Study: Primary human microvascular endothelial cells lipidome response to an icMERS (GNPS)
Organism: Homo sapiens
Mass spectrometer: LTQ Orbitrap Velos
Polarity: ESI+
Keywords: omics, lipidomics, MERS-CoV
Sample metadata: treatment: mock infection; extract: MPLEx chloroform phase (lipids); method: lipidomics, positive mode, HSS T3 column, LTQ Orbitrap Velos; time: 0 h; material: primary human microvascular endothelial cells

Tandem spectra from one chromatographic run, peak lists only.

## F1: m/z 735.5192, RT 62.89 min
(718.3543,100) / (379.3752,99) / (321.9958,92) / (184.0579,54) / (361.3725,35) / (716.9828,13) / (185.0915,5)

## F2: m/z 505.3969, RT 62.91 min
(487.5210,100) / (486.7132,18) / (151.1640,12) / (193.1133,10) / (379.4364,8) / (109.1461,7) / (137.1322,7) / (191.2343,7) / (165.1717,6) / (469.5735,5) / (378.3979,5) / (235.2418,5) / (125.1676,5) / (253.2891,5)

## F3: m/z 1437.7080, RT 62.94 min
(826.9580,100) / (1420.2474,29) / (843.9508,21) / (801.6652,18) / (824.9108,15) / (730.9242,15) / (622.6025,15) / (727.6863,13) / (837.7896,12) / (648.9398,12) / (1097.0667,12) / (1145.4689,11) / (799.8650,11) / (1408.5887,11)

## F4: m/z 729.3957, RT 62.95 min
(712.5132,100) / (353.4297,88) / (711.7639,38) / (710.9767,23) / (342.1019,23) / (355.4257,16) / (341.1340,10) / (343.0458,10) / (697.7466,7) / (336.3294,4) / (340.0184,4)

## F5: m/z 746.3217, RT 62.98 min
(605.6792,100) / (184.0800,60) / (727.7820,10) / (728.8079,6) / (393.3414,5) / (392.3187,5) / (604.7489,5) / (378.2759,4)

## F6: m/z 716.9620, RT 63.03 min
(698.7795,100) / (699.7460,80) / (661.5674,37) / (184.1103,23) / (575.5380,19) / (681.8687,15) / (657.9543,12) / (656.8033,11) / (378.3624,11) / (660.5620,11) / (610.3054,11) / (642.6899,11) / (609.3752,11) / (643.6787,10)

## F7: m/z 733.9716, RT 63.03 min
(184.0728,100) / (185.0765,12)

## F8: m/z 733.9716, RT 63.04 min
(184.0408,100) / (592.5573,15) / (715.8010,15) / (185.0834,5) / (677.4923,4)

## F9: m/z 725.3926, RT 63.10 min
(351.3893,100) / (708.3677,61) / (333.3985,27) / (340.0175,21) / (707.2225,7)

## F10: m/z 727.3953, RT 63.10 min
(710.4873,100) / (351.4113,78) / (341.9404,25) / (709.7625,23) / (340.1154,9) / (179.2061,6) / (181.1692,6)

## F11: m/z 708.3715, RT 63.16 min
(184.0728,100) / (607.3904,56) / (551.3270,50) / (663.4517,25) / (185.0764,22) / (339.3245,14) / (186.0778,10) / (495.2612,9) / (231.0782,8) / (660.4955,6) / (408.7905,6) / (655.6961,6) / (568.3105,5) / (273.9921,5)

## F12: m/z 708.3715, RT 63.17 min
(663.5378,100) / (690.7939,21) / (691.7189,16) / (351.4310,13) / (184.1234,10) / (689.8599,10) / (673.7288,6) / (672.8705,6) / (339.3732,6) / (652.7034,4)

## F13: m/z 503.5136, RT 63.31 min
(485.5502,100) / (191.1924,19) / (167.1792,16) / (445.5227,9) / (123.1496,9) / (486.4676,7) / (447.4624,7) / (125.0754,6) / (233.2715,6) / (109.0803,6) / (149.1553,6) / (177.1584,5) / (121.1529,5) / (377.3109,4)

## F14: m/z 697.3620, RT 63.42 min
(311.3672,100) / (323.3370,90) / (680.4315,67) / (641.6918,62) / (679.7562,62) / (678.8243,33) / (340.0515,22) / (305.3400,17) / (640.7842,7) / (661.8092,6) / (660.9444,6) / (639.8036,4)

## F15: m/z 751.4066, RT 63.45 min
(734.5284,100) / (733.8909,21) / (340.0078,15) / (371.0731,15) / (377.3918,13) / (373.1365,12) / (372.1456,11) / (608.3133,8) / (695.7687,7) / (184.1207,7) / (732.6406,6) / (650.3839,6) / (622.3231,6) / (580.3253,6)

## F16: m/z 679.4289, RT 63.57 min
(511.2403,100) / (623.4020,23) / (184.0720,23) / (619.6500,18) / (280.2641,11) / (498.7449,10) / (276.1778,10) / (250.8187,10) / (213.1211,9) / (275.9921,9) / (167.9915,8) / (153.1895,8)

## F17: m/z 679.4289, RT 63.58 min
(623.4155,100) / (567.3154,27) / (661.7602,7) / (624.1158,4)

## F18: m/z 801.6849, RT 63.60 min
(184.0303,100) / (783.7399,21) / (660.6707,21)

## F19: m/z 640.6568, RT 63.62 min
(640.6584,100) / (296.3305,21) / (622.6519,16) / (468.4764,13) / (482.4919,11) / (538.5542,11) / (496.5078,10) / (524.5386,10) / (510.5236,9) / (552.5700,9) / (454.4606,8) / (299.3174,7) / (408.4556,4) / (566.5856,4)

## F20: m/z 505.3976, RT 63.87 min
(487.5140,100) / (151.1919,17) / (488.4629,14) / (123.1384,12) / (365.4068,10) / (421.5092,10) / (486.6541,9) / (137.1046,9) / (193.1692,8) / (109.0424,8) / (435.5351,7) / (337.3203,7) / (179.1998,6) / (473.3693,6)

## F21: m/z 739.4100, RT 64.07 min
(365.3774,100) / (722.2566,62) / (347.3930,30) / (340.0181,24) / (614.7231,6) / (720.7007,6) / (615.7066,6) / (593.7001,5)

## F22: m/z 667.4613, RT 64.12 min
(254.0405,100) / (555.3942,31) / (611.4566,25) / (311.2935,20) / (312.2972,7) / (499.3318,6)

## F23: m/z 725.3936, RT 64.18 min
(351.3801,100) / (708.2528,78) / (339.9922,25) / (333.3591,23) / (706.9068,17) / (669.6154,9) / (706.1671,5)

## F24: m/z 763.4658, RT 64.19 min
(407.4276,100) / (389.3963,46) / (746.3864,39) / (322.0192,26) / (184.0696,19) / (621.6912,12) / (622.6870,10) / (745.1268,6) / (578.6367,5)

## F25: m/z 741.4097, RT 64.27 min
(724.4346,100) / (365.3599,83) / (723.7763,61) / (366.4325,57) / (367.4423,53) / (468.4617,36) / (467.4270,26) / (340.0408,16) / (342.0513,14) / (722.5721,13) / (681.9411,11) / (552.7089,11) / (341.0240,9) / (624.9606,6)

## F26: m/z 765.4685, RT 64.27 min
(407.3758,100) / (409.4489,84) / (748.5637,75) / (408.4238,54) / (391.4472,40) / (389.4372,39) / (747.9007,34) / (322.0378,28) / (324.0851,24) / (390.4139,20) / (580.6875,17) / (641.7243,15) / (709.7053,15) / (619.6440,14)

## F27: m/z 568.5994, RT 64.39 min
(268.3070,100) / (550.6949,27) / (300.3058,23) / (296.3555,23) / (301.3732,17) / (551.7251,14) / (269.3247,14) / (312.3461,14) / (549.7745,10) / (522.6612,5)

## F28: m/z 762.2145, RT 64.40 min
(620.6740,100) / (505.1418,73) / (507.1221,72) / (283.0482,60) / (184.0794,50) / (506.1552,49) / (281.0513,44) / (431.1234,42) / (282.0684,32) / (432.1261,26) / (433.1290,26) / (284.0401,20) / (504.1875,19) / (301.0599,15)

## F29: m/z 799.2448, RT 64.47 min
(739.6772,100) / (184.0658,77) / (657.6374,70) / (781.7721,39) / (740.6376,39) / (658.7016,37) / (780.7944,19) / (738.9523,13) / (615.6802,13) / (643.6306,7) / (616.6537,7) / (185.0440,6) / (618.6640,6) / (763.8262,5)

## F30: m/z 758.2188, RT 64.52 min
(281.0503,100) / (341.0166,68) / (299.0609,67) / (149.0444,57) / (415.0356,55) / (359.0274,50) / (221.0838,47) / (355.0691,46) / (225.0424,25) / (147.0651,19) / (429.0872,18) / (239.0943,14) / (344.9756,14) / (326.9648,12)

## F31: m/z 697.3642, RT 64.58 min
(323.2962,100) / (680.3710,95) / (679.6573,67) / (311.3051,35) / (340.0279,28) / (678.6705,27) / (641.6318,17) / (639.7399,13) / (566.6881,12) / (312.3582,10) / (640.5635,8) / (661.8880,6) / (637.7194,6)

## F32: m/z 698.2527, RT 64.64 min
(221.0837,100) / (225.0423,75) / (149.0444,72) / (281.0503,41) / (222.0842,40) / (239.0943,31) / (226.0424,31) / (207.0318,28) / (282.0505,25) / (299.0608,25) / (147.0652,23) / (300.0609,19) / (150.0433,12) / (240.0950,12)

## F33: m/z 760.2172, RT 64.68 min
(184.0729,100) / (281.0503,23) / (149.0445,18) / (299.0611,18) / (341.0170,15) / (417.0332,13) / (221.0838,12) / (343.0149,12) / (283.0474,12) / (282.0504,9) / (301.0582,9) / (359.0278,9) / (355.0700,8) / (357.0662,8)

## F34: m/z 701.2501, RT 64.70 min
(221.0839,100) / (149.0444,64) / (225.0424,60) / (222.0844,55) / (223.0805,45) / (226.0425,35) / (239.0943,31) / (227.0389,30) / (281.0505,30) / (282.0508,29) / (295.1027,25) / (283.0479,23) / (207.0319,23) / (147.0652,21)

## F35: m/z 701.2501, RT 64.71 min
(684.0465,100) / (370.1144,30) / (371.1286,30) / (372.1183,28) / (221.0620,28) / (297.0824,25) / (295.0988,24) / (296.0741,24) / (222.0258,23) / (223.0297,17) / (369.0826,16) / (682.9182,12) / (298.0808,11) / (445.1208,9)

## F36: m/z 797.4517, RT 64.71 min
(184.0729,100) / (264.2678,31) / (265.2712,28) / (266.2744,8) / (124.9994,7) / (252.2681,5)

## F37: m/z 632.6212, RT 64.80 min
(265.2712,100) / (264.2681,96) / (282.2786,25) / (283.2819,25) / (266.2745,21) / (252.2682,13) / (253.2717,12) / (613.6091,9) / (614.6136,5) / (284.2846,5) / (95.0851,5) / (632.6287,4)

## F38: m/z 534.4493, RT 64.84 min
(268.3200,100) / (516.5837,61) / (450.4500,13) / (517.6107,9) / (464.5571,8) / (478.5367,7) / (492.5314,7) / (436.5060,6) / (296.3100,6) / (515.5797,6)

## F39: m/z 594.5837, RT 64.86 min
(310.3094,100) / (328.3200,33) / (267.2673,17) / (295.2987,15) / (239.2363,10) / (323.3297,8) / (311.2928,5)

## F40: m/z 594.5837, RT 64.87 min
(310.3471,100) / (328.3376,34) / (295.3181,7) / (267.2927,6) / (576.6860,6) / (323.3395,4)

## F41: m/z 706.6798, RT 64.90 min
(688.8270,100) / (184.0655,100) / (648.6994,79) / (689.6635,77) / (580.5245,68) / (601.5817,37) / (630.7778,36) / (671.7303,25) / (579.4440,24) / (409.4381,23) / (407.3567,19) / (565.6526,17) / (661.7395,12) / (650.6379,11)

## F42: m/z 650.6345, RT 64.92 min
(632.6952,100) / (633.6499,76) / (592.7391,7) / (604.6131,7) / (615.7333,5) / (618.6982,4)

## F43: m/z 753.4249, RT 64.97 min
(379.3411,100) / (736.2637,42) / (361.3730,33) / (339.9943,20) / (697.5402,15)

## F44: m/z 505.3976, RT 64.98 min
(487.5553,100) / (151.1363,18) / (283.3025,18) / (488.4122,12) / (137.1434,12) / (109.0541,11) / (282.3492,11) / (469.5697,9) / (123.0622,9) / (486.5857,7) / (393.3652,7) / (277.3351,6) / (431.4990,5) / (111.1413,5)

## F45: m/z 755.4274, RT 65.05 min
(738.2929,100) / (379.3855,88) / (381.4061,55) / (380.4047,55) / (361.4020,36) / (342.1046,33) / (362.3837,24) / (339.9879,22) / (341.1392,10) / (736.0487,9)

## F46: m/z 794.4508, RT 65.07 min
(653.6368,100) / (614.7122,48) / (495.4554,44) / (521.4927,37) / (184.1259,35) / (577.5647,35) / (776.7896,32) / (467.4061,27) / (549.5624,23) / (737.7138,21) / (264.2807,21) / (632.8036,20) / (775.8450,19) / (738.7134,18)

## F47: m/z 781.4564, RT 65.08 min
(640.6727,100) / (639.6401,57) / (763.8030,12) / (392.3452,8) / (393.3546,7) / (762.7237,5) / (390.4165,5) / (764.6579,5)

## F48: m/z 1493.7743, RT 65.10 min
(1476.5288,100) / (803.8497,71) / (1432.3180,50) / (889.6846,30) / (641.2322,29) / (1199.4681,26) / (801.6897,24) / (622.4476,24) / (870.9689,24) / (812.7700,23) / (839.1313,21) / (632.0079,20) / (892.4738,19) / (1463.1521,17)

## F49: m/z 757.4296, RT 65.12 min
(740.2175,100) / (381.4109,79) / (380.4609,46) / (382.4272,18) / (379.3718,16) / (383.4405,15) / (738.9851,14) / (361.4171,12) / (342.1166,9) / (364.4373,6) / (340.1262,5) / (343.0491,5) / (697.7595,4) / (341.2753,4)

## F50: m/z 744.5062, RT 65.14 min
(184.0728,100) / (603.5339,23) / (95.0849,7)

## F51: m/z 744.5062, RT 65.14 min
(603.5710,100) / (726.7542,49) / (184.0745,14) / (725.7945,12) / (708.8989,6) / (727.7665,4)

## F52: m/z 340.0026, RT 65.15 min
(340.0041,100) / (130.9911,76) / (276.0421,66) / (196.9828,16) / (218.9847,9) / (91.0081,6) / (105.0238,6) / (121.0188,6) / (230.0205,5) / (104.0159,4) / (263.0107,4) / (124.0224,3)

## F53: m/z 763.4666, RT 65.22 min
(408.4509,100) / (322.0065,63) / (747.6898,58) / (579.6218,57) / (390.4498,43) / (746.9313,41) / (407.4120,40) / (323.0214,19) / (389.4524,16) / (184.0669,12) / (745.7466,9) / (623.6802,7) / (578.8556,6) / (729.8239,5)

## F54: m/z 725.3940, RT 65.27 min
(669.5995,100) / (351.3927,28) / (707.7715,17) / (708.4571,15) / (613.4999,8) / (333.3518,8) / (707.1499,8) / (364.3034,7) / (340.0221,7) / (365.2887,4)

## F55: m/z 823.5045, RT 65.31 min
(184.0610,100) / (806.3131,52) / (185.0182,16) / (463.4055,11) / (462.4086,10)

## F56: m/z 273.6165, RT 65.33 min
(244.1703,100) / (217.1571,55) / (231.1599,41) / (196.1121,40) / (122.1194,39) / (201.2331,35) / (102.0533,33)

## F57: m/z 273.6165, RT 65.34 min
(257.2096,100) / (255.3105,40) / (244.2428,21) / (245.2095,17) / (239.2787,17) / (256.2691,16) / (232.2765,7) / (133.0790,6) / (230.2611,6) / (227.1657,6) / (217.1681,5) / (145.1640,4) / (165.9885,4) / (196.2202,4)

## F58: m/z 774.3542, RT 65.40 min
(633.7362,100) / (184.0935,46) / (755.8465,30) / (756.8355,17) / (713.8370,7) / (500.3986,6) / (714.8041,6) / (632.8029,5)

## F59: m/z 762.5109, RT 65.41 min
(577.5781,100) / (184.0653,83) / (745.7711,30) / (744.8587,23) / (727.7911,21) / (702.7949,16) / (621.7174,15) / (701.7416,13) / (743.9315,12) / (185.0427,10) / (393.3928,8) / (717.8174,6) / (704.9305,6) / (534.6075,5)

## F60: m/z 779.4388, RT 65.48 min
(340.0041,100) / (184.0730,47) / (371.0463,30) / (405.4080,21) / (372.0490,14) / (373.0418,13) / (185.0768,10) / (654.6157,10) / (186.0775,7) / (387.3983,7) / (97.1006,6) / (655.6191,5) / (109.1007,4) / (95.0850,4)

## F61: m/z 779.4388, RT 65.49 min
(762.4009,100) / (339.9970,14) / (371.0460,13) / (405.4220,11) / (760.8895,6) / (622.3184,6) / (636.3815,6) / (372.0489,6) / (184.0396,5) / (654.6479,5) / (608.2968,5) / (678.4265,5) / (744.7633,5) / (580.2226,5)

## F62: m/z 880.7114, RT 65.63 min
(184.0651,100) / (739.7303,60) / (863.7491,15) / (863.0079,7)

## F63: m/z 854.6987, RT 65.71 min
(713.7497,100) / (184.0232,94) / (836.9178,6)

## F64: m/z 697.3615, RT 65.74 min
(323.3392,100) / (641.5514,84) / (679.7488,81) / (680.4431,78) / (678.8423,31) / (339.9827,29) / (640.5949,24) / (639.7084,16) / (305.3543,15) / (311.3863,10) / (678.2082,7) / (585.6120,7) / (661.7187,6) / (637.7645,6)

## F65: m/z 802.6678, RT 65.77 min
(184.0305,100) / (661.6503,41) / (784.7849,13) / (617.6394,8) / (783.8469,7)

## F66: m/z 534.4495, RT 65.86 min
(516.5484,100) / (517.4756,33) / (284.2587,27) / (476.5281,12) / (492.5137,10) / (515.4982,9) / (506.6066,8) / (296.3651,8) / (478.8087,7) / (490.4919,7) / (498.5539,6) / (478.0424,6) / (499.4423,6)

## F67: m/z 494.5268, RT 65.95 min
(476.5891,100) / (439.3060,95)

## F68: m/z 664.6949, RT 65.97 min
(496.2677,100) / (552.3306,87) / (495.2650,41) / (337.3091,37) / (309.2779,34) / (608.3934,32) / (551.3257,20) / (440.2061,9) / (646.6472,8) / (439.2031,5) / (352.3916,5) / (123.1163,4)

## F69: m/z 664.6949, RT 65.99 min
(608.4734,100) / (646.7512,33) / (647.6683,19) / (607.6396,13) / (552.3945,13) / (337.3246,9) / (629.6460,7) / (309.3033,4) / (551.3354,4)

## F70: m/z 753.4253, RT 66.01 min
(379.3846,100) / (736.2382,56) / (361.3786,36) / (339.9932,23) / (734.7966,7) / (697.6876,4)

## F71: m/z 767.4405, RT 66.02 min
(393.3642,100) / (750.2097,49) / (375.3857,35) / (339.9900,18) / (711.5840,8) / (748.9823,6) / (365.3395,6)

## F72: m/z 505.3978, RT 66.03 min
(487.5410,100) / (165.1583,14) / (193.2489,13) / (449.5187,10) / (137.1821,9) / (267.3200,7) / (393.4793,6) / (167.1690,6) / (309.3619,5) / (333.4147,4) / (463.5151,4) / (153.1512,4)

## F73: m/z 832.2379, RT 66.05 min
(281.0505,100) / (184.0730,98) / (221.0839,89) / (355.0692,82) / (149.0445,80) / (285.0089,71) / (299.0610,67) / (341.0168,49) / (266.9984,44) / (225.0425,41) / (359.0277,35) / (400.9839,31) / (344.9757,27) / (239.0945,25)

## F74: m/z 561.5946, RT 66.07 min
(543.5628,100) / (503.5893,8) / (525.5461,7) / (165.1664,7) / (477.4714,7) / (519.6548,6) / (435.4346,6) / (123.0905,6) / (309.2864,6) / (544.5951,5) / (393.3871,5) / (449.5074,5) / (151.1007,5) / (137.0817,4)

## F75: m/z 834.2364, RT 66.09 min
(355.0692,100) / (357.0671,70) / (221.0837,67) / (281.0504,60) / (149.0444,56) / (356.0696,51) / (299.0610,35) / (239.0943,25) / (225.0429,25) / (341.0167,25) / (285.0089,24) / (283.0481,22) / (184.0729,22) / (417.0337,21)

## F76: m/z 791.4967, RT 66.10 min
(436.4701,100) / (418.4589,51) / (435.4492,40) / (775.5318,28) / (322.0202,26) / (607.6445,21) / (417.4805,20) / (774.7542,13) / (323.0259,7) / (651.7836,4) / (773.9512,4)

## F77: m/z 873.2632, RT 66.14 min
(687.7488,100) / (854.9061,66) / (688.7589,54) / (855.9507,39) / (184.1082,30) / (814.8949,27) / (813.0648,21) / (813.8575,18) / (817.7538,12) / (185.0868,12) / (827.5993,11) / (599.5104,10) / (829.7946,9) / (837.1171,9)

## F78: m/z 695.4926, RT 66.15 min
(254.0403,100) / (639.4884,4)

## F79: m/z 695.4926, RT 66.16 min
(254.0070,100) / (678.7355,9) / (677.7889,8) / (639.5305,7)

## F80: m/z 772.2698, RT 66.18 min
(221.0838,100) / (225.0424,55) / (149.0444,42) / (281.0503,40) / (239.0943,30) / (299.0609,26) / (295.1022,25) / (207.0319,21) / (147.0652,14) / (355.0692,11) / (369.1209,11) / (184.0728,10) / (167.0550,5)

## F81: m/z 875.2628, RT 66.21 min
(690.7817,100) / (857.9370,83) / (815.8865,46) / (601.4987,37) / (815.1412,34) / (689.7881,27) / (816.8344,25) / (856.9023,21) / (184.0878,20) / (817.9281,12) / (829.2186,10) / (801.9076,10) / (812.7830,9) / (801.0115,9)

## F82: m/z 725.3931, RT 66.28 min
(351.3479,100) / (708.4447,64) / (707.7506,53) / (669.5876,34) / (339.9871,27) / (706.7632,16) / (364.3116,14) / (668.6602,9) / (697.6973,8) / (365.3253,7) / (667.7025,7) / (350.7205,6) / (594.6986,6) / (664.5823,4)

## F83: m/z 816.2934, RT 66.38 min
(184.0659,100) / (797.8066,19) / (675.6930,18) / (631.6529,18) / (674.7371,17) / (798.8730,13) / (185.1442,5)

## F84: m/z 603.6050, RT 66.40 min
(585.6756,100) / (519.5247,13) / (463.4883,13) / (567.6161,12) / (477.4740,11) / (449.4298,11) / (435.4315,10) / (421.4177,10) / (505.5617,9) / (407.4475,9) / (365.3546,9) / (533.6584,8) / (393.3961,8) / (491.5394,8)

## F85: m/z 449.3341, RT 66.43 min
(141.1207,100) / (290.2379,87) / (291.1552,85) / (142.1402,79) / (289.1531,57) / (309.2234,33) / (308.2278,22) / (277.2968,12) / (351.3653,10) / (165.2057,9) / (324.6661,9) / (123.1392,9) / (151.1117,8) / (137.1311,8)

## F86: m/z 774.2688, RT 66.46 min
(221.0837,100) / (184.0727,78) / (225.0423,59) / (149.0443,48) / (239.0944,30) / (281.0504,30) / (222.0839,28) / (223.0803,23) / (207.0318,21) / (295.1018,19) / (299.0609,19) / (147.0648,16) / (226.0421,15) / (283.0477,15)

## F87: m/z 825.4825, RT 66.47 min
(184.0728,100) / (713.4300,34) / (769.4930,25) / (185.0763,8) / (451.4500,7) / (643.3502,6) / (587.2895,6)

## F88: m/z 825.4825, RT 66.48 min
(808.3228,100) / (451.4503,65) / (769.5225,22)

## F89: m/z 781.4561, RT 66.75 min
(407.3997,100) / (389.3857,40) / (764.2575,30) / (340.0427,16)

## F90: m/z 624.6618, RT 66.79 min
(356.4356,100) / (324.3857,28) / (323.4019,22) / (606.7264,19) / (267.3183,16) / (268.3026,14) / (605.7144,8) / (357.4370,6) / (325.4044,5) / (607.6891,5)

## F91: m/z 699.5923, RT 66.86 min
(429.3027,100) / (681.6038,56) / (357.2634,53) / (375.2583,16) / (269.2719,7) / (680.6711,4)
